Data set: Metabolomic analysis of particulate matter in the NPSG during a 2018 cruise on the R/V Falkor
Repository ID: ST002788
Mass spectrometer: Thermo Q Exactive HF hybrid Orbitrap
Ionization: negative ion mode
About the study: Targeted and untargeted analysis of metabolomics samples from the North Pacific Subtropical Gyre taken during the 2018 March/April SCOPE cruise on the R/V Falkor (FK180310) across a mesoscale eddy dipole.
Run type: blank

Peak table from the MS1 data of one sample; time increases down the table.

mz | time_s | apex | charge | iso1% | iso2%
162.067 | 136 | 4.3e5 | - | - | -
124.051 | 136 | 4.0e5 | - | - | -
172.062 | 136 | 2.6e5 | - | - | -
174.078 | 136 | 1.5e5 | - | - | -
158.072 | 136 | 1.3e5 | - | - | -
191.057 | 136 | 1.1e5 | - | - | -
116.024 | 137 | 2.5e5 | - | - | -
165.077 | 137 | 2.2e5 | - | - | -
123.019 | 137 | 1.8e5 | - | - | -
188.094 | 137 | 1.1e5 | - | - | -
178.062 | 137 | 9.4e4 | - | - | -
114.935 | 138 | 2.5e5 | - | - | -
263.114 | 138 | 1.7e5 | - | - | -
331.140 | 138 | 1.2e5 | - | - | -
391.198 | 138 | 1.2e5 | - | - | -
199.097 | 139 | 1.1e5 | - | - | -
115.039 | 141 | 1.2e5 | - | - | -
128.034 | 142 | 1.2e5 | - | - | -
139.006 | 143 | 2.0e5 | - | - | -
60.967 | 144 | 2.0e5 | - | - | -
134.981 | 144 | 1.3e5 | - | - | -
343.903 | 145 | 1.3e5 | - | - | -
227.202 | 145 | 9.8e4 | - | - | -
80.964 | 146 | 3.5e5 | - | - | -
133.984 | 146 | 1.1e5 | - | - | -
227.356 | 147 | 2.0e5 | - | - | -
158.008 | 147 | 1.2e5 | - | - | -
217.072 | 147 | 8.9e4 | - | - | -
134.960 | 148 | 1.3e5 | - | - | -
134.071 | 149 | 2.3e5 | - | - | -
164.046 | 149 | 1.8e5 | - | - | -
156.056 | 149 | 1.5e5 | - | - | -
108.039 | 149 | 1.4e5 | - | - | -
150.030 | 149 | 1.4e5 | - | - | -
203.056 | 149 | 9.2e4 | - | - | -
162.067 | 150 | 4.4e5 | - | - | -
172.062 | 150 | 3.9e5 | - | - | -
121.040 | 150 | 2.6e5 | - | - | -
202.073 | 150 | 2.4e5 | - | - | -
200.094 | 150 | 2.3e5 | - | - | -
